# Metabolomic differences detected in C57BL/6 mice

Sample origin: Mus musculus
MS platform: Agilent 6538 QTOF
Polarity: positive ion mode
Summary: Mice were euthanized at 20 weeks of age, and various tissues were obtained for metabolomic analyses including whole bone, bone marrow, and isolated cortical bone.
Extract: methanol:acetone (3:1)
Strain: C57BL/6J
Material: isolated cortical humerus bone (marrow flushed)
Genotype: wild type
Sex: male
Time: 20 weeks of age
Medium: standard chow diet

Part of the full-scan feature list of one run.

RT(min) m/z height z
6.93 1135.661 2.2e3 -
6.93 410.551 2.1e3 -
6.93 311.162 1.9e3 -
6.93 651.287 1.7e3 -
6.93 664.247 1.7e3 -
6.93 690.239 1.4e3 -
6.93 605.832 1.3e3 -
6.96 612.312 3.6e3 -
6.96 614.259 3.2e3 -
6.96 303.129 3.0e3 -
6.96 290.143 2.3e3 -
6.96 1089.674 1.7e3 -
6.96 1114.674 1.7e3 -
6.96 1111.660 1.6e3 -
6.98 281.658 7.1e3 2
6.98 562.318 5.0e3 -
6.98 289.646 4.7e3 -
6.98 291.644 3.3e3 -
6.98 1085.641 2.0e3 1
6.98 151.126 1.8e3 -
6.98 628.284 1.5e3 -
6.98 627.282 1.4e3 -
6.98 629.305 1.3e3 -
7.00 280.649 5.8e3 2
7.00 560.300 4.6e3 1
7.00 532.331 4.2e3 -
7.00 564.308 3.5e3 -
7.00 120.078 3.4e3 -
7.00 288.635 3.2e3 -
7.00 140.540 3.1e3 -
7.00 508.335 2.9e3 -
7.00 1039.657 2.9e3 1
7.00 610.223 2.9e3 -
7.00 1041.673 2.8e3 -
7.00 310.028 2.8e3 -
7.00 634.226 2.7e3 -
7.00 255.999 2.6e3 -
7.00 287.631 1.9e3 -
7.00 1063.654 1.8e3 -
7.00 265.246 1.7e3 -
